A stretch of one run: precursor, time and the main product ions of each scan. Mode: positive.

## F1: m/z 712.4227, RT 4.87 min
|| mz || I ||
|| 111.043 || 759 ||
|| 129.055 || 208 ||
|| 131.085 || 200 ||
|| 155.070 || 959 ||
|| 177.048 || 200 ||
|| 201.113 || 248 ||
|| 209.160 || 208 ||
|| 217.108 || 312 ||
|| 263.147 || 879 ||
|| 305.132 || 216 ||
|| 308.189 || 208 ||
|| 403.723 || 216 ||
|| 417.208 || 272 ||
|| 433.208 || 999 ||
|| 434.209 || 408 ||
|| 479.253 || 384 ||
|| 480.242 || 224 ||
|| 551.081 || 248 ||
|| 646.193 || 240 ||
|| 649.304 || 591 ||
|| 650.302 || 264 ||
|| 695.347 || 216 ||

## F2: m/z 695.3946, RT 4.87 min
|| mz || I ||
|| 109.102 || 459 ||
|| 111.043 || 573 ||
|| 111.076 || 409 ||
|| 117.069 || 426 ||
|| 141.070 || 524 ||
|| 141.089 || 622 ||
|| 155.077 || 720 ||
|| 169.103 || 442 ||
|| 217.109 || 475 ||
|| 219.125 || 426 ||
|| 283.077 || 459 ||
|| 351.222 || 753 ||
|| 365.134 || 704 ||
|| 381.186 || 606 ||
|| 393.203 || 426 ||
|| 433.204 || 753 ||
|| 433.247 || 442 ||
|| 480.248 || 442 ||
|| 518.507 || 507 ||
|| 627.761 || 442 ||
|| 642.700 || 442 ||
|| 649.313 || 999 ||

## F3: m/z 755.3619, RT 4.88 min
|| mz || I ||
|| 93.072 || 540 ||
|| 105.065 || 540 ||
|| 117.070 || 759 ||
|| 131.085 || 999 ||
|| 163.115 || 560 ||
|| 190.115 || 560 ||
|| 195.120 || 679 ||
|| 199.070 || 600 ||
|| 220.165 || 560 ||
|| 251.169 || 619 ||
|| 253.159 || 819 ||
|| 267.160 || 719 ||
|| 313.191 || 600 ||
|| 314.185 || 540 ||
|| 377.240 || 560 ||
|| 391.724 || 580 ||
|| 444.103 || 540 ||
|| 455.201 || 639 ||
|| 491.234 || 580 ||
|| 491.283 || 659 ||
|| 516.244 || 600 ||
|| 581.369 || 600 ||

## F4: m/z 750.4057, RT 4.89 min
|| mz || I ||
|| 95.048 || 207 ||
|| 119.082 || 207 ||
|| 133.066 || 192 ||
|| 183.086 || 230 ||
|| 193.097 || 261 ||
|| 195.118 || 400 ||
|| 272.044 || 215 ||
|| 299.167 || 192 ||
|| 313.180 || 207 ||
|| 314.183 || 215 ||
|| 319.667 || 200 ||
|| 332.984 || 192 ||
|| 373.196 || 476 ||
|| 433.217 || 254 ||
|| 493.242 || 254 ||
|| 554.283 || 254 ||
|| 593.629 || 200 ||
|| 613.285 || 999 ||
|| 614.296 || 415 ||
|| 658.386 || 207 ||
|| 667.082 || 200 ||
|| 673.284 || 384 ||

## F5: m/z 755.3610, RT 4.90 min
|| mz || I ||
|| 92.867 || 653 ||
|| 105.069 || 571 ||
|| 115.061 || 571 ||
|| 145.061 || 550 ||
|| 147.118 || 571 ||
|| 155.085 || 734 ||
|| 169.101 || 999 ||
|| 185.095 || 734 ||
|| 191.082 || 653 ||
|| 235.147 || 816 ||
|| 255.181 || 571 ||
|| 264.172 || 693 ||
|| 323.153 || 571 ||
|| 365.136 || 856 ||
|| 461.266 || 877 ||
|| 515.225 || 795 ||
|| 529.293 || 673 ||
|| 530.978 || 673 ||
|| 542.314 || 591 ||
|| 614.294 || 550 ||
|| 638.126 || 550 ||
|| 752.366 || 714 ||

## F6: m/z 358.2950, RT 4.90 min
|| mz || I ||
|| 105.033 || 505 ||
|| 113.072 || 285 ||
|| 115.085 || 154 ||
|| 129.109 || 93 ||
|| 130.092 || 89 ||
|| 143.047 || 123 ||
|| 155.105 || 96 ||
|| 159.077 || 740 ||
|| 160.077 || 158 ||
|| 163.075 || 999 ||
|| 164.080 || 243 ||
|| 167.032 || 93 ||
|| 187.070 || 100 ||
|| 197.022 || 96 ||
|| 200.197 || 93 ||
|| 246.996 || 96 ||
|| 261.191 || 89 ||
|| 333.907 || 112 ||
|| 339.181 || 93 ||
|| 341.241 || 470 ||
|| 342.216 || 100 ||
|| 356.285 || 228 ||

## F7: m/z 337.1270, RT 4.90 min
|| mz || I ||
|| 103.059 || 266 ||
|| 115.048 || 266 ||
|| 127.075 || 222 ||
|| 131.090 || 300 ||
|| 143.097 || 277 ||
|| 163.076 || 355 ||
|| 171.101 || 255 ||
|| 179.000 || 255 ||
|| 203.142 || 355 ||
|| 220.106 || 222 ||
|| 221.953 || 266 ||
|| 244.216 || 222 ||
|| 251.214 || 255 ||
|| 271.200 || 289 ||
|| 284.015 || 222 ||
|| 293.038 || 277 ||
|| 295.153 || 255 ||
|| 313.155 || 255 ||
|| 314.057 || 244 ||
|| 318.207 || 222 ||
|| 335.181 || 411 ||
|| 335.215 || 999 ||

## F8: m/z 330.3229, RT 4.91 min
|| mz || I ||
|| 105.033 || 193 ||
|| 119.085 || 58 ||
|| 121.102 || 53 ||
|| 129.065 || 100 ||
|| 130.050 || 258 ||
|| 141.141 || 73 ||
|| 147.076 || 93 ||
|| 147.113 || 53 ||
|| 149.060 || 999 ||
|| 150.066 || 89 ||
|| 163.115 || 53 ||
|| 165.133 || 62 ||
|| 169.117 || 53 ||
|| 172.135 || 53 ||
|| 183.175 || 133 ||
|| 200.203 || 53 ||
|| 213.147 || 64 ||
|| 217.192 || 55 ||
|| 279.230 || 53 ||
|| 280.232 || 55 ||
|| 294.279 || 98 ||
|| 297.210 || 67 ||

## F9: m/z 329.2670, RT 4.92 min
|| mz || I ||
|| 95.086 || 69 ||
|| 101.068 || 63 ||
|| 105.035 || 124 ||
|| 109.101 || 52 ||
|| 129.066 || 446 ||
|| 130.050 || 999 ||
|| 131.054 || 83 ||
|| 147.076 || 449 ||
|| 149.059 || 497 ||
|| 151.116 || 50 ||
|| 155.105 || 59 ||
|| 176.984 || 55 ||
|| 179.097 || 56 ||
|| 183.174 || 130 ||
|| 184.178 || 65 ||
|| 200.202 || 90 ||
|| 263.195 || 44 ||
|| 277.219 || 56 ||
|| 291.201 || 60 ||
|| 294.282 || 60 ||
|| 311.235 || 59 ||
|| 312.228 || 69 ||

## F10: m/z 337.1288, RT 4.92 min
|| mz || I ||
|| 128.987 || 263 ||
|| 137.061 || 250 ||
|| 155.009 || 263 ||
|| 169.096 || 289 ||
|| 177.175 || 276 ||
|| 197.008 || 263 ||
|| 199.073 || 250 ||
|| 203.055 || 315 ||
|| 209.992 || 250 ||
|| 211.094 || 473 ||
|| 234.161 || 302 ||
|| 259.177 || 289 ||
|| 273.212 || 315 ||
|| 279.223 || 250 ||
|| 291.177 || 315 ||
|| 295.048 || 223 ||
|| 296.230 || 315 ||
|| 301.172 || 263 ||
|| 322.185 || 315 ||
|| 335.217 || 999 ||

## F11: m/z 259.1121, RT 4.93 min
|| mz || I ||
|| 105.031 || 692 ||
|| 106.039 || 653 ||
|| 106.077 || 961 ||
|| 127.118 || 807 ||
|| 151.073 || 922 ||
|| 159.121 || 807 ||
|| 164.079 || 845 ||
|| 173.086 || 768 ||
|| 195.059 || 961 ||
|| 202.092 || 730 ||
|| 208.129 || 730 ||
|| 209.154 || 768 ||
|| 211.212 || 999 ||
|| 212.219 || 922 ||
|| 221.187 || 883 ||
|| 222.016 || 845 ||
|| 223.113 || 845 ||
|| 226.152 || 845 ||
|| 240.098 || 768 ||
|| 243.232 || 807 ||
|| 257.177 || 768 ||
|| 257.269 || 730 ||

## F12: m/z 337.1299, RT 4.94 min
|| mz || I ||
|| 90.870 || 216 ||
|| 91.059 || 237 ||
|| 133.099 || 206 ||
|| 139.054 || 206 ||
|| 149.132 || 288 ||
|| 161.136 || 227 ||
|| 165.056 || 227 ||
|| 178.036 || 216 ||
|| 183.988 || 258 ||
|| 187.146 || 216 ||
|| 195.140 || 227 ||
|| 219.136 || 227 ||
|| 261.188 || 237 ||
|| 277.157 || 227 ||
|| 287.187 || 227 ||
|| 295.194 || 258 ||
|| 299.192 || 237 ||
|| 303.161 || 206 ||
|| 319.194 || 247 ||
|| 323.661 || 278 ||
|| 331.213 || 206 ||
|| 335.216 || 999 ||

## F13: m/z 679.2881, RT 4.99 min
|| mz || I ||
|| 105.035 || 54 ||
|| 106.034 || 61 ||
|| 145.061 || 63 ||
|| 178.087 || 56 ||
|| 183.124 || 52 ||
|| 221.145 || 54 ||
|| 287.164 || 61 ||
|| 311.073 || 54 ||
|| 337.104 || 464 ||
|| 338.107 || 75 ||
|| 363.720 || 56 ||
|| 365.135 || 999 ||
|| 366.138 || 202 ||
|| 366.185 || 59 ||
|| 367.250 || 61 ||
|| 375.224 || 54 ||
|| 465.741 || 61 ||
|| 489.277 || 61 ||
|| 561.276 || 54 ||
|| 572.986 || 63 ||
|| 589.022 || 56 ||
|| 659.330 || 56 ||

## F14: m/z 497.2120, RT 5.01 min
|| mz || I ||
|| 95.081 || 229 ||
|| 104.992 || 180 ||
|| 124.080 || 188 ||
|| 131.080 || 197 ||
|| 175.111 || 188 ||
|| 177.114 || 188 ||
|| 198.134 || 197 ||
|| 207.077 || 213 ||
|| 211.120 || 188 ||
|| 226.904 || 205 ||
|| 230.036 || 188 ||
|| 251.009 || 197 ||
|| 255.124 || 278 ||
|| 261.110 || 999 ||
|| 269.146 || 188 ||
|| 291.235 || 188 ||
|| 303.125 || 188 ||
|| 337.108 || 197 ||
|| 432.678 || 221 ||
|| 447.304 || 270 ||
|| 479.292 || 287 ||
|| 481.349 || 246 ||

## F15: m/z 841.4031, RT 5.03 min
|| mz || I ||
|| 113.067 || 519 ||
|| 124.091 || 500 ||
|| 187.112 || 819 ||
|| 193.099 || 839 ||
|| 217.125 || 639 ||
|| 221.129 || 999 ||
|| 280.180 || 599 ||
|| 285.155 || 560 ||
|| 311.174 || 560 ||
|| 322.135 || 519 ||
|| 341.231 || 539 ||
|| 481.225 || 719 ||
|| 482.277 || 560 ||
|| 496.493 || 560 ||
|| 577.254 || 519 ||
|| 579.874 || 539 ||
|| 602.714 || 619 ||
|| 636.259 || 519 ||
|| 689.400 || 719 ||
|| 702.332 || 579 ||
|| 781.325 || 799 ||
|| 838.448 || 679 ||

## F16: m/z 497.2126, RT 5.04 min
|| mz || I ||
|| 99.076 || 129 ||
|| 105.035 || 129 ||
|| 109.063 || 134 ||
|| 231.174 || 129 ||
|| 260.103 || 123 ||
|| 261.109 || 999 ||
|| 313.198 || 140 ||
|| 323.074 || 152 ||
|| 328.216 || 146 ||
|| 337.116 || 129 ||
|| 343.140 || 140 ||
|| 365.132 || 134 ||
|| 391.000 || 140 ||
|| 400.827 || 140 ||
|| 414.695 || 129 ||
|| 423.193 || 123 ||
|| 441.305 || 181 ||
|| 461.298 || 129 ||
|| 477.286 || 134 ||
|| 479.313 || 240 ||
|| 485.737 || 129 ||
|| 488.273 || 123 ||

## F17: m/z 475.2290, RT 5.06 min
|| mz || I ||
|| 105.033 || 209 ||
|| 117.092 || 212 ||
|| 118.090 || 70 ||
|| 149.019 || 94 ||
|| 149.060 || 999 ||
|| 149.866 || 70 ||
|| 150.065 || 73 ||
|| 163.077 || 194 ||
|| 173.135 || 85 ||
|| 175.146 || 82 ||
|| 189.055 || 88 ||
|| 193.046 || 70 ||
|| 193.087 || 487 ||
|| 244.102 || 79 ||
|| 261.104 || 109 ||
|| 269.149 || 76 ||
|| 315.133 || 73 ||
|| 325.671 || 91 ||
|| 341.103 || 118 ||
|| 347.697 || 73 ||
|| 399.143 || 118 ||
|| 431.328 || 76 ||

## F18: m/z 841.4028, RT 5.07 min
|| mz || I ||
|| 117.070 || 605 ||
|| 129.070 || 816 ||
|| 131.083 || 619 ||
|| 143.087 || 549 ||
|| 147.085 || 465 ||
|| 191.108 || 450 ||
|| 206.110 || 507 ||
|| 207.116 || 549 ||
|| 221.130 || 436 ||
|| 234.166 || 422 ||
|| 279.173 || 760 ||
|| 421.202 || 732 ||
|| 481.223 || 619 ||
|| 482.221 || 450 ||
|| 487.299 || 521 ||
|| 541.243 || 999 ||
|| 542.245 || 450 ||
|| 601.286 || 408 ||
|| 661.280 || 873 ||
|| 700.336 || 816 ||
|| 838.386 || 605 ||
|| 839.314 || 704 ||

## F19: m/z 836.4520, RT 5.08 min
|| mz || I ||
|| 143.085 || 739 ||
|| 148.118 || 350 ||
|| 153.084 || 337 ||
|| 154.081 || 337 ||
|| 179.083 || 753 ||
|| 193.102 || 480 ||
|| 195.115 || 532 ||
|| 219.121 || 454 ||
|| 279.180 || 454 ||
|| 280.274 || 363 ||
|| 329.153 || 415 ||
|| 339.188 || 688 ||
|| 425.967 || 350 ||
|| 429.285 || 363 ||
|| 459.234 || 571 ||
|| 479.304 || 441 ||
|| 519.274 || 376 ||
|| 639.292 || 415 ||
|| 640.302 || 376 ||
|| 699.320 || 999 ||
|| 700.325 || 726 ||
|| 829.465 || 350 ||

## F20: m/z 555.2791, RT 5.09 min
|| mz || I ||
|| 91.056 || 219 ||
|| 117.069 || 609 ||
|| 117.085 || 228 ||
|| 119.084 || 238 ||
|| 122.066 || 219 ||
|| 127.077 || 219 ||
|| 131.085 || 590 ||
|| 141.071 || 228 ||
|| 145.101 || 324 ||
|| 170.023 || 257 ||
|| 245.069 || 362 ||
|| 265.081 || 228 ||
|| 337.106 || 999 ||
|| 399.217 || 228 ||
|| 402.134 || 276 ||
|| 435.201 || 247 ||
|| 475.329 || 266 ||
|| 503.335 || 333 ||
|| 510.979 || 276 ||
|| 520.375 || 238 ||
|| 553.222 || 238 ||
|| 553.315 || 304 ||

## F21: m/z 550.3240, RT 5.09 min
|| mz || I ||
|| 117.069 || 84 ||
|| 166.126 || 96 ||
|| 173.132 || 640 ||
|| 174.135 || 179 ||
|| 233.154 || 566 ||
|| 234.152 || 148 ||
|| 295.089 || 87 ||
|| 327.195 || 87 ||
|| 337.102 || 229 ||
|| 338.110 || 167 ||
|| 353.211 || 84 ||
|| 359.670 || 84 ||
|| 369.151 || 99 ||
|| 413.216 || 182 ||
|| 419.214 || 87 ||
|| 473.239 || 999 ||
|| 474.232 || 96 ||
|| 475.257 || 90 ||
|| 508.980 || 133 ||
|| 526.979 || 152 ||
|| 547.284 || 77 ||
|| 548.304 || 93 ||

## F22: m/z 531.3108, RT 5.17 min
|| mz || I ||
|| 91.052 || 22 ||
|| 105.069 || 27 ||
|| 111.041 || 38 ||
|| 117.071 || 22 ||
|| 119.086 || 999 ||
|| 120.089 || 90 ||
|| 133.064 || 144 ||
|| 134.068 || 22 ||
|| 135.079 || 44 ||
|| 159.117 || 23 ||
|| 161.095 || 23 ||
|| 235.146 || 38 ||
|| 243.101 || 33 ||
|| 261.116 || 55 ||
|| 263.126 || 161 ||
|| 264.133 || 32 ||
|| 279.124 || 52 ||
|| 307.118 || 28 ||
|| 397.200 || 51 ||
|| 398.204 || 34 ||
|| 411.183 || 40 ||
|| 412.184 || 29 ||

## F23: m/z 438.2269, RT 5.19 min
|| mz || I ||
|| 97.062 || 766 ||
|| 111.118 || 666 ||
|| 119.080 || 866 ||
|| 137.084 || 666 ||
|| 140.094 || 899 ||
|| 144.026 || 766 ||
|| 168.097 || 699 ||
|| 188.140 || 866 ||
|| 199.118 || 699 ||
|| 211.123 || 666 ||
|| 212.071 || 833 ||
|| 227.060 || 866 ||
|| 240.104 || 666 ||
|| 249.113 || 932 ||
|| 267.101 || 833 ||
|| 288.182 || 733 ||
|| 294.085 || 666 ||
|| 299.146 || 666 ||
|| 301.111 || 899 ||
|| 350.048 || 866 ||
|| 375.170 || 799 ||
|| 435.288 || 999 ||

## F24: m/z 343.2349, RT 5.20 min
|| mz || I ||
|| 97.101 || 82 ||
|| 99.086 || 89 ||
|| 100.082 || 72 ||
|| 105.035 || 408 ||
|| 106.042 || 89 ||
|| 106.887 || 79 ||
|| 109.102 || 79 ||
|| 121.102 || 72 ||
|| 125.057 || 76 ||
|| 125.095 || 82 ||
|| 130.830 || 72 ||
|| 147.070 || 82 ||
|| 155.109 || 112 ||
|| 163.076 || 999 ||
|| 164.078 || 125 ||
|| 171.102 || 204 ||
|| 209.114 || 85 ||
|| 281.201 || 82 ||
|| 303.191 || 76 ||
|| 307.227 || 82 ||
|| 309.214 || 82 ||
|| 325.201 || 319 ||

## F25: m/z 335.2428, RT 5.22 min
|| mz || I ||
|| 106.031 || 195 ||
|| 109.067 || 212 ||
|| 117.002 || 203 ||
|| 139.007 || 230 ||
|| 145.095 || 195 ||
|| 149.022 || 195 ||
|| 149.060 || 424 ||
|| 149.107 || 203 ||
|| 150.064 || 999 ||
|| 153.096 || 203 ||
|| 155.099 || 239 ||
|| 195.043 || 247 ||
|| 206.074 || 195 ||
|| 211.071 || 247 ||
|| 226.210 || 203 ||
|| 236.088 || 212 ||
|| 280.204 || 247 ||
|| 280.245 || 239 ||
|| 285.093 || 230 ||
|| 303.287 || 230 ||
|| 314.004 || 221 ||
|| 333.199 || 380 ||

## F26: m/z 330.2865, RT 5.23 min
|| mz || I ||
|| 93.069 || 56 ||
|| 93.101 || 54 ||
|| 105.032 || 207 ||
|| 123.079 || 77 ||
|| 123.114 || 104 ||
|| 125.098 || 95 ||
|| 139.114 || 140 ||
|| 147.118 || 54 ||
|| 149.059 || 999 ||
|| 150.063 || 88 ||
|| 161.098 || 54 ||
|| 173.120 || 86 ||
|| 179.141 || 86 ||
|| 195.034 || 63 ||
|| 211.130 || 86 ||
|| 217.820 || 56 ||
|| 251.201 || 59 ||
|| 277.214 || 300 ||
|| 279.229 || 90 ||
|| 295.227 || 81 ||
|| 297.240 || 108 ||
|| 316.143 || 59 ||

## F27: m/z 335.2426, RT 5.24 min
|| mz || I ||
|| 105.031 || 489 ||
|| 125.090 || 425 ||
|| 145.090 || 446 ||
|| 149.060 || 659 ||
|| 149.136 || 425 ||
|| 150.064 || 872 ||
|| 151.065 || 468 ||
|| 153.086 || 446 ||
|| 186.125 || 446 ||
|| 211.229 || 468 ||
|| 212.149 || 446 ||
|| 217.084 || 425 ||
|| 237.104 || 425 ||
|| 245.053 || 510 ||
|| 253.143 || 532 ||
|| 268.145 || 553 ||
|| 271.205 || 425 ||
|| 272.759 || 468 ||
|| 280.241 || 999 ||
|| 297.234 || 510 ||
|| 316.684 || 489 ||
|| 333.199 || 638 ||

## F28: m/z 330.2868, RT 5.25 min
|| mz || I ||
|| 105.033 || 263 ||
|| 109.065 || 65 ||
|| 111.116 || 59 ||
|| 123.077 || 101 ||
|| 127.079 || 59 ||
|| 133.102 || 114 ||
|| 135.117 || 124 ||
|| 147.117 || 67 ||
|| 149.059 || 999 ||
|| 150.061 || 101 ||
|| 161.131 || 59 ||
|| 169.070 || 77 ||
|| 173.129 || 90 ||
|| 195.051 || 59 ||
|| 195.139 || 95 ||
|| 205.162 || 62 ||
|| 207.120 || 75 ||
|| 249.221 || 108 ||
|| 273.097 || 65 ||
|| 277.218 || 235 ||
|| 295.228 || 173 ||
|| 298.026 || 59 ||

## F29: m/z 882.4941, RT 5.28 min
|| mz || I ||
|| 111.044 || 216 ||
|| 112.046 || 44 ||
|| 113.061 || 54 ||
|| 155.071 || 999 ||
|| 156.072 || 86 ||
|| 173.080 || 255 ||
|| 199.096 || 44 ||
|| 217.106 || 160 ||
|| 218.111 || 50 ||
|| 247.099 || 70 ||
|| 261.137 || 65 ||
|| 265.103 || 40 ||
|| 345.149 || 48 ||
|| 376.692 || 38 ||
|| 389.179 || 71 ||
|| 433.206 || 49 ||
|| 476.769 || 45 ||
|| 523.286 || 38 ||
|| 671.277 || 40 ||
|| 865.404 || 421 ||
|| 866.410 || 228 ||
|| 867.407 || 95 ||

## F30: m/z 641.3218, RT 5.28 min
|| mz || I ||
|| 91.053 || 404 ||
|| 105.068 || 353 ||
|| 107.083 || 373 ||
|| 119.084 || 273 ||
|| 129.069 || 999 ||
|| 130.076 || 313 ||
|| 142.075 || 282 ||
|| 144.096 || 363 ||
|| 145.100 || 424 ||
|| 154.074 || 262 ||
|| 157.105 || 293 ||
|| 159.112 || 404 ||
|| 199.146 || 444 ||
|| 200.155 || 323 ||
|| 259.172 || 273 ||
|| 260.177 || 313 ||
|| 261.115 || 353 ||
|| 335.216 || 343 ||
|| 337.106 || 353 ||
|| 527.091 || 323 ||
|| 553.287 || 262 ||
|| 581.262 || 353 ||

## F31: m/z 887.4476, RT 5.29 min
|| mz || I ||
|| 111.044 || 412 ||
|| 113.059 || 312 ||
|| 116.066 || 350 ||
|| 155.070 || 450 ||
|| 156.072 || 437 ||
|| 173.081 || 525 ||
|| 220.133 || 375 ||
|| 307.133 || 337 ||
|| 455.188 || 325 ||
|| 627.418 || 312 ||
|| 651.486 || 350 ||
|| 664.021 || 325 ||
|| 671.292 || 549 ||
|| 741.326 || 362 ||
|| 823.075 || 337 ||
|| 866.416 || 450 ||
|| 867.418 || 787 ||
|| 883.437 || 949 ||
|| 884.358 || 912 ||
|| 884.438 || 999 ||
|| 885.376 || 337 ||
|| 885.433 || 637 ||

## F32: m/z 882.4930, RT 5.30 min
|| mz || I ||
|| 94.063 || 151 ||
|| 111.044 || 389 ||
|| 112.080 || 157 ||
|| 155.069 || 999 ||
|| 173.085 || 214 ||
|| 211.071 || 157 ||
|| 217.103 || 389 ||
|| 381.101 || 157 ||
|| 389.180 || 226 ||
|| 395.215 || 157 ||
|| 451.304 || 182 ||
|| 561.253 || 163 ||
|| 588.800 || 157 ||
|| 601.253 || 163 ||
|| 609.351 || 214 ||
|| 705.421 || 188 ||
|| 715.076 || 176 ||
|| 865.415 || 358 ||
|| 865.852 || 157 ||
|| 866.400 || 251 ||
|| 874.116 || 226 ||
|| 880.429 || 195 ||

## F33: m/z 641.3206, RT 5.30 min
|| mz || I ||
|| 105.069 || 629 ||
|| 107.090 || 740 ||
|| 115.064 || 555 ||
|| 117.070 || 648 ||
|| 126.066 || 462 ||
|| 129.072 || 814 ||
|| 131.088 || 777 ||
|| 142.075 || 999 ||
|| 143.084 || 851 ||
|| 144.089 || 684 ||
|| 145.099 || 684 ||
|| 146.105 || 518 ||
|| 157.099 || 796 ||
|| 183.112 || 462 ||
|| 200.150 || 573 ||
|| 213.069 || 462 ||
|| 259.167 || 684 ||
|| 289.202 || 555 ||
|| 335.214 || 611 ||
|| 337.111 || 648 ||
|| 535.266 || 500 ||
|| 581.256 || 518 ||

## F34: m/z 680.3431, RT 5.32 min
|| mz || I ||
|| 95.087 || 36 ||
|| 217.108 || 38 ||
|| 283.061 || 49 ||
|| 291.192 || 36 ||
|| 335.225 || 69 ||
|| 337.104 || 445 ||
|| 338.110 || 55 ||
|| 340.105 || 41 ||
|| 349.142 || 47 ||
|| 365.137 || 999 ||
|| 366.139 || 163 ||
|| 367.156 || 44 ||
|| 367.233 || 42 ||
|| 368.151 || 52 ||
|| 434.209 || 34 ||
|| 442.740 || 37 ||
|| 497.233 || 36 ||
|| 567.327 || 40 ||
|| 622.204 || 34 ||
|| 677.368 || 34 ||
|| 677.817 || 36 ||
|| 678.327 || 60 ||

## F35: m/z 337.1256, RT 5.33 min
|| mz || I ||
|| 125.061 || 83 ||
|| 135.018 || 47 ||
|| 149.061 || 36 ||
|| 163.113 || 36 ||
|| 179.149 || 39 ||
|| 183.105 || 37 ||
|| 192.977 || 37 ||
|| 211.102 || 42 ||
|| 225.191 || 42 ||
|| 230.087 || 55 ||
|| 247.127 || 41 ||
|| 253.197 || 41 ||
|| 268.009 || 36 ||
|| 275.112 || 37 ||
|| 294.017 || 39 ||
|| 300.158 || 39 ||
|| 309.241 || 41 ||
|| 313.065 || 41 ||
|| 317.213 || 44 ||
|| 331.224 || 41 ||
|| 335.096 || 41 ||
|| 335.218 || 999 ||

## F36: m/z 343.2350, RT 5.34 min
|| mz || I ||
|| 93.072 || 56 ||
|| 105.032 || 278 ||
|| 106.037 || 56 ||
|| 107.050 || 58 ||
|| 109.104 || 68 ||
|| 137.095 || 63 ||
|| 163.075 || 999 ||
|| 164.078 || 124 ||
|| 165.081 || 66 ||
|| 171.105 || 91 ||
|| 190.119 || 89 ||
|| 191.144 || 53 ||
|| 196.094 || 58 ||
|| 245.031 || 53 ||
|| 267.101 || 61 ||
|| 277.217 || 58 ||
|| 292.243 || 56 ||
|| 306.144 || 58 ||
|| 307.185 || 53 ||
|| 325.199 || 116 ||
|| 337.141 || 56 ||
|| 341.265 || 73 ||

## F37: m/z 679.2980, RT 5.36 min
|| mz || I ||
|| 85.100 || 57 ||
|| 107.088 || 48 ||
|| 117.070 || 46 ||
|| 137.094 || 46 ||
|| 149.058 || 64 ||
|| 215.130 || 57 ||
|| 227.072 || 45 ||
|| 287.103 || 48 ||
|| 299.191 || 46 ||
|| 334.093 || 64 ||
|| 335.100 || 52 ||
|| 337.106 || 502 ||
|| 338.109 || 141 ||
|| 365.136 || 999 ||
|| 365.197 || 63 ||
|| 366.139 || 173 ||
|| 366.725 || 50 ||
|| 367.228 || 46 ||
|| 387.274 || 48 ||
|| 510.201 || 48 ||
|| 516.223 || 50 ||
|| 525.253 || 66 ||

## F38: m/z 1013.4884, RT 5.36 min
|| mz || I ||
|| 91.056 || 454 ||
|| 133.093 || 454 ||
|| 172.119 || 454 ||
|| 200.112 || 472 ||
|| 205.101 || 563 ||
|| 219.125 || 581 ||
|| 223.143 || 472 ||
|| 231.119 || 581 ||
|| 297.971 || 454 ||
|| 391.221 || 763 ||
|| 415.177 || 454 ||
|| 425.232 || 454 ||
|| 516.221 || 636 ||
|| 533.249 || 563 ||
|| 593.265 || 472 ||
|| 653.300 || 654 ||
|| 713.301 || 763 ||
|| 714.306 || 708 ||
|| 773.326 || 745 ||
|| 893.402 || 926 ||
|| 1009.447 || 745 ||
|| 1009.492 || 999 ||

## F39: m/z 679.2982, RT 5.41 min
|| mz || I ||
|| 139.019 || 28 ||
|| 149.102 || 39 ||
|| 154.094 || 29 ||
|| 163.078 || 33 ||
|| 198.017 || 36 ||
|| 199.137 || 28 ||
|| 215.102 || 29 ||
|| 216.135 || 35 ||
|| 231.113 || 32 ||
|| 231.180 || 28 ||
|| 291.187 || 39 ||
|| 316.995 || 28 ||
|| 337.104 || 415 ||
|| 338.106 || 110 ||
|| 359.213 || 32 ||
|| 365.135 || 999 ||
|| 366.136 || 138 ||
|| 367.147 || 68 ||
|| 399.232 || 31 ||
|| 494.280 || 33 ||
|| 625.283 || 35 ||
|| 677.353 || 41 ||

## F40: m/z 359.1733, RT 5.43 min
|| mz || I ||
|| 105.034 || 659 ||
|| 107.041 || 54 ||
|| 141.163 || 50 ||
|| 148.874 || 54 ||
|| 149.060 || 999 ||
|| 150.066 || 97 ||
|| 152.062 || 50 ||
|| 155.105 || 56 ||
|| 163.075 || 878 ||
|| 164.078 || 70 ||
|| 175.151 || 90 ||
|| 217.145 || 54 ||
|| 237.107 || 72 ||
|| 239.162 || 54 ||
|| 261.223 || 63 ||
|| 271.251 || 52 ||
|| 293.206 || 95 ||
|| 319.173 || 50 ||
|| 324.287 || 54 ||
|| 343.262 || 56 ||
|| 356.243 || 52 ||
|| 357.118 || 95 ||

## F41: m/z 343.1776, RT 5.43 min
|| mz || I ||
|| 105.033 || 531 ||
|| 106.038 || 80 ||
|| 111.082 || 80 ||
|| 119.086 || 83 ||
|| 148.066 || 90 ||
|| 149.061 || 163 ||
|| 160.992 || 83 ||
|| 163.075 || 999 ||
|| 164.077 || 325 ||
|| 165.076 || 73 ||
|| 191.045 || 80 ||
|| 208.060 || 83 ||
|| 223.170 || 80 ||
|| 237.076 || 73 ||
|| 241.233 || 83 ||
|| 247.140 || 83 ||
|| 261.946 || 73 ||
|| 276.175 || 80 ||
|| 300.162 || 73 ||
|| 309.202 || 206 ||
|| 309.237 || 83 ||
|| 332.201 || 93 ||

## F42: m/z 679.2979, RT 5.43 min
|| mz || I ||
|| 87.946 || 35 ||
|| 175.114 || 35 ||
|| 209.145 || 40 ||
|| 229.084 || 41 ||
|| 244.105 || 34 ||
|| 253.070 || 34 ||
|| 276.955 || 35 ||
|| 277.081 || 45 ||
|| 331.256 || 34 ||
|| 337.105 || 455 ||
|| 338.109 || 189 ||
|| 339.112 || 38 ||
|| 343.155 || 38 ||
|| 361.233 || 51 ||
|| 365.137 || 999 ||
|| 366.137 || 249 ||
|| 366.255 || 38 ||
|| 491.133 || 37 ||
|| 547.210 || 34 ||
|| 573.314 || 41 ||
|| 627.906 || 40 ||
|| 677.394 || 50 ||

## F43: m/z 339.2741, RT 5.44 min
|| mz || I ||
|| 105.037 || 12 ||
|| 153.096 || 11 ||
|| 174.906 || 10 ||
|| 204.163 || 11 ||
|| 217.051 || 11 ||
|| 259.071 || 11 ||
|| 287.204 || 12 ||
|| 289.155 || 11 ||
|| 333.166 || 11 ||
|| 337.105 || 999 ||
|| 337.234 || 22 ||

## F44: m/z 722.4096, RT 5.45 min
|| mz || I ||
|| 117.071 || 146 ||
|| 131.087 || 146 ||
|| 141.068 || 210 ||
|| 143.082 || 275 ||
|| 155.086 || 146 ||
|| 157.097 || 193 ||
|| 169.103 || 161 ||
|| 225.162 || 318 ||
|| 226.163 || 143 ||
|| 285.184 || 446 ||
|| 286.184 || 143 ||
|| 345.205 || 478 ||
|| 346.208 || 268 ||
|| 355.211 || 150 ||
|| 405.224 || 314 ||
|| 465.251 || 228 ||
|| 525.262 || 178 ||
|| 585.293 || 228 ||
|| 645.308 || 999 ||
|| 646.311 || 392 ||
|| 647.309 || 189 ||
|| 720.439 || 153 ||

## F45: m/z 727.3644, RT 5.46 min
|| mz || I ||
|| 95.085 || 647 ||
|| 105.070 || 676 ||
|| 117.068 || 999 ||
|| 129.066 || 500 ||
|| 141.071 || 705 ||
|| 145.098 || 544 ||
|| 160.990 || 456 ||
|| 171.115 || 558 ||
|| 183.113 || 573 ||
|| 184.122 || 705 ||
|| 225.163 || 882 ||
|| 226.162 || 647 ||
|| 337.104 || 735 ||
|| 357.234 || 456 ||
|| 434.079 || 588 ||
|| 479.207 || 558 ||
|| 487.229 || 441 ||
|| 547.251 || 779 ||
|| 555.089 || 441 ||
|| 591.591 || 470 ||
|| 667.289 || 647 ||
|| 669.294 || 485 ||

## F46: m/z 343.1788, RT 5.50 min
|| mz || I ||
|| 105.033 || 338 ||
|| 105.068 || 66 ||
|| 106.035 || 63 ||
|| 123.114 || 54 ||
|| 149.059 || 72 ||
|| 162.005 || 60 ||
|| 163.049 || 57 ||
|| 163.076 || 999 ||
|| 164.077 || 117 ||
|| 165.087 || 75 ||
|| 176.147 || 57 ||
|| 179.141 || 69 ||
|| 197.120 || 60 ||
|| 216.220 || 60 ||
|| 225.143 || 57 ||
|| 227.174 || 63 ||
|| 240.246 || 66 ||
|| 277.989 || 66 ||
|| 282.195 || 66 ||
|| 305.254 || 75 ||
|| 341.132 || 48 ||
|| 341.198 || 54 ||

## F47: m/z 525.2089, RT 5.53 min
|| mz || I ||
|| 127.086 || 736 ||
|| 127.111 || 710 ||
|| 149.088 || 631 ||
|| 150.068 || 631 ||
|| 166.103 || 710 ||
|| 179.117 || 605 ||
|| 189.115 || 578 ||
|| 193.090 || 578 ||
|| 215.120 || 631 ||
|| 273.104 || 657 ||
|| 313.187 || 578 ||
|| 316.164 || 657 ||
|| 337.104 || 605 ||
|| 409.153 || 683 ||
|| 416.231 || 631 ||
|| 425.318 || 841 ||
|| 430.505 || 578 ||
|| 460.828 || 894 ||
|| 475.307 || 999 ||
|| 483.194 || 683 ||
|| 491.316 || 999 ||
|| 523.319 || 789 ||

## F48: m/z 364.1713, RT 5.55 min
|| mz || I ||
|| 136.046 || 433 ||
|| 149.059 || 316 ||
|| 164.077 || 999 ||
|| 167.109 || 333 ||
|| 173.044 || 366 ||
|| 189.126 || 316 ||
|| 191.103 || 400 ||
|| 201.118 || 400 ||
|| 207.172 || 383 ||
|| 217.084 || 466 ||
|| 267.162 || 466 ||
|| 280.804 || 416 ||
|| 292.247 || 366 ||
|| 317.172 || 383 ||
|| 322.246 || 433 ||
|| 323.126 || 483 ||
|| 324.190 || 333 ||
|| 341.126 || 466 ||
|| 348.231 || 333 ||
|| 357.080 || 333 ||
|| 361.705 || 366 ||
|| 362.236 || 333 ||

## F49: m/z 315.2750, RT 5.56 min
|| mz || I ||
|| 74.919 || 35 ||
|| 105.033 || 310 ||
|| 123.114 || 67 ||
|| 125.097 || 51 ||
|| 127.108 || 59 ||
|| 141.093 || 39 ||
|| 149.060 || 999 ||
|| 150.065 || 127 ||
|| 153.127 || 45 ||
|| 155.145 || 36 ||
|| 161.133 || 43 ||
|| 165.128 || 53 ||
|| 187.133 || 47 ||
|| 189.167 || 43 ||
|| 211.172 || 41 ||
|| 235.237 || 44 ||
|| 245.224 || 113 ||
|| 253.247 || 37 ||
|| 263.234 || 47 ||
|| 279.228 || 81 ||
|| 281.247 || 89 ||
|| 295.232 || 44 ||

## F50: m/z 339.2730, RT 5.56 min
|| mz || I ||
|| 109.106 || 29 ||
|| 139.112 || 25 ||
|| 141.115 || 24 ||
|| 151.112 || 24 ||
|| 163.075 || 24 ||
|| 171.098 || 28 ||
|| 185.050 || 24 ||
|| 187.144 || 25 ||
|| 197.044 || 25 ||
|| 209.119 || 24 ||
|| 243.099 || 29 ||
|| 247.140 || 24 ||
|| 259.257 || 24 ||
|| 262.130 || 24 ||
|| 273.193 || 25 ||
|| 295.191 || 25 ||
|| 303.197 || 27 ||
|| 321.240 || 42 ||
|| 327.734 || 31 ||
|| 337.104 || 999 ||
|| 337.196 || 25 ||
|| 337.232 || 87 ||

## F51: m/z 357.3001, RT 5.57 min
|| mz || I ||
|| 95.085 || 100 ||
|| 101.077 || 95 ||
|| 105.033 || 259 ||
|| 109.063 || 59 ||
|| 109.105 || 57 ||
|| 124.992 || 57 ||
|| 129.065 || 449 ||
|| 130.050 || 938 ||
|| 147.076 || 519 ||
|| 148.080 || 109 ||
|| 163.075 || 999 ||
|| 211.204 || 166 ||
|| 212.211 || 62 ||
|| 228.068 || 57 ||
|| 228.231 || 206 ||
|| 321.242 || 71 ||
|| 326.655 || 62 ||
|| 332.042 || 55 ||
|| 333.220 || 55 ||
|| 339.269 || 83 ||
|| 340.252 || 81 ||
|| 355.241 || 71 ||

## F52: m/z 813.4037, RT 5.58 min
|| mz || I ||
|| 93.070 || 321 ||
|| 95.050 || 345 ||
|| 105.069 || 481 ||
|| 119.084 || 321 ||
|| 129.067 || 308 ||
|| 143.083 || 321 ||
|| 151.120 || 308 ||
|| 167.111 || 321 ||
|| 180.095 || 308 ||
|| 182.102 || 321 ||
|| 208.129 || 432 ||
|| 244.978 || 308 ||
|| 251.180 || 999 ||
|| 261.173 || 321 ||
|| 337.095 || 419 ||
|| 372.223 || 419 ||
|| 403.743 || 333 ||
|| 431.242 || 567 ||
|| 453.237 || 358 ||
|| 490.829 || 407 ||
|| 668.763 || 333 ||
|| 810.395 || 345 ||

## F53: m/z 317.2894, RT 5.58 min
|| mz || I ||
|| 74.928 || 53 ||
|| 105.033 || 296 ||
|| 121.065 || 51 ||
|| 134.930 || 43 ||
|| 137.133 || 43 ||
|| 149.060 || 999 ||
|| 149.132 || 73 ||
|| 150.065 || 189 ||
|| 151.066 || 47 ||
|| 165.129 || 45 ||
|| 169.127 || 43 ||
|| 173.112 || 43 ||
|| 197.083 || 57 ||
|| 201.880 || 43 ||
|| 209.114 || 45 ||
|| 215.026 || 45 ||
|| 215.070 || 43 ||
|| 229.090 || 49 ||
|| 263.200 || 53 ||
|| 263.236 || 81 ||
|| 283.087 || 47 ||
|| 315.129 || 71 ||

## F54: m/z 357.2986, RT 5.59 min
|| mz || I ||
|| 105.033 || 242 ||
|| 129.066 || 487 ||
|| 130.050 || 835 ||
|| 147.077 || 544 ||
|| 163.076 || 999 ||
|| 211.204 || 282 ||
|| 212.216 || 123 ||
|| 218.069 || 106 ||
|| 224.062 || 106 ||
|| 228.230 || 319 ||
|| 229.238 || 94 ||
|| 239.175 || 102 ||
|| 244.098 || 111 ||
|| 287.780 || 94 ||
|| 294.201 || 94 ||
|| 294.246 || 131 ||
|| 304.192 || 94 ||
|| 312.276 || 90 ||
|| 321.248 || 139 ||
|| 322.249 || 94 ||
|| 337.280 || 90 ||
|| 355.301 || 115 ||

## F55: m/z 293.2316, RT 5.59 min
|| mz || I ||
|| 91.055 || 165 ||
|| 95.052 || 207 ||
|| 105.072 || 158 ||
|| 107.048 || 200 ||
|| 120.158 || 186 ||
|| 121.069 || 186 ||
|| 121.100 || 158 ||
|| 123.083 || 158 ||
|| 125.090 || 165 ||
|| 127.075 || 172 ||
|| 149.139 || 193 ||
|| 151.111 || 999 ||
|| 163.149 || 193 ||
|| 171.103 || 165 ||
|| 177.125 || 221 ||
|| 179.112 || 158 ||
|| 223.132 || 758 ||
|| 233.152 || 248 ||
|| 245.087 || 165 ||
|| 247.198 || 248 ||
|| 275.198 || 413 ||
|| 291.199 || 172 ||

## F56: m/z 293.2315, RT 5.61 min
|| mz || I ||
|| 91.038 || 60 ||
|| 95.048 || 89 ||
|| 97.101 || 58 ||
|| 119.082 || 89 ||
|| 121.064 || 69 ||
|| 125.097 || 60 ||
|| 145.099 || 127 ||
|| 147.118 || 72 ||
|| 151.111 || 999 ||
|| 151.151 || 63 ||
|| 152.118 || 87 ||
|| 177.128 || 179 ||
|| 179.106 || 67 ||
|| 206.100 || 60 ||
|| 209.111 || 67 ||
|| 221.158 || 63 ||
|| 223.129 || 67 ||
|| 257.192 || 89 ||
|| 272.109 || 58 ||
|| 275.198 || 206 ||
|| 276.196 || 63 ||
|| 277.204 || 87 ||

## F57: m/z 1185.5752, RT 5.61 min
|| mz || I ||
|| 117.068 || 494 ||
|| 131.088 || 471 ||
|| 193.100 || 574 ||
|| 215.084 || 540 ||
|| 232.117 || 494 ||
|| 239.135 || 528 ||
|| 245.134 || 448 ||
|| 443.263 || 827 ||
|| 705.325 || 563 ||
|| 825.366 || 700 ||
|| 885.378 || 781 ||
|| 886.389 || 551 ||
|| 945.412 || 988 ||
|| 946.419 || 528 ||
|| 1005.423 || 999 ||
|| 1006.427 || 528 ||
|| 1007.429 || 482 ||
|| 1065.453 || 482 ||
|| 1066.454 || 494 ||
|| 1125.457 || 563 ||
|| 1126.476 || 631 ||
|| 1181.533 || 700 ||

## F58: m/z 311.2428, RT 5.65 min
|| mz || I ||
|| 105.074 || 81 ||
|| 123.119 || 60 ||
|| 125.095 || 103 ||
|| 127.111 || 69 ||
|| 133.107 || 78 ||
|| 135.079 || 121 ||
|| 143.102 || 69 ||
|| 162.978 || 63 ||
|| 171.106 || 85 ||
|| 187.119 || 63 ||
|| 193.145 || 66 ||
|| 205.176 || 75 ||
|| 209.937 || 69 ||
|| 211.166 || 75 ||
|| 250.216 || 69 ||
|| 267.192 || 63 ||
|| 273.114 || 72 ||
|| 275.196 || 121 ||
|| 293.210 || 999 ||
|| 294.212 || 148 ||
|| 296.042 || 66 ||
|| 309.216 || 63 ||

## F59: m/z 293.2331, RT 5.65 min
|| mz || I ||
|| 95.047 || 426 ||
|| 105.066 || 444 ||
|| 121.067 || 925 ||
|| 128.985 || 426 ||
|| 135.944 || 426 ||
|| 155.108 || 389 ||
|| 155.147 || 481 ||
|| 157.053 || 426 ||
|| 163.109 || 426 ||
|| 175.151 || 444 ||
|| 192.088 || 481 ||
|| 192.979 || 407 ||
|| 195.145 || 389 ||
|| 199.952 || 426 ||
|| 207.128 || 426 ||
|| 217.052 || 426 ||
|| 231.174 || 463 ||
|| 249.185 || 481 ||
|| 275.203 || 610 ||
|| 276.205 || 481 ||
|| 277.177 || 389 ||
|| 277.215 || 999 ||

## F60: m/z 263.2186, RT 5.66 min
|| mz || I ||
|| 121.025 || 82 ||
|| 123.046 || 79 ||
|| 150.131 || 82 ||
|| 161.103 || 69 ||
|| 167.104 || 82 ||
|| 169.094 || 62 ||
|| 179.139 || 92 ||
|| 209.165 || 65 ||
|| 261.046 || 62 ||
|| 261.109 || 999 ||
|| 261.143 || 88 ||

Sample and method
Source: Homo sapiens
Mass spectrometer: maXis
Study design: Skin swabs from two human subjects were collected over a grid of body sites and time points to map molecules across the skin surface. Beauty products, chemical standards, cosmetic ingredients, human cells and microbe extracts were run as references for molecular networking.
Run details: material: skin swab
Data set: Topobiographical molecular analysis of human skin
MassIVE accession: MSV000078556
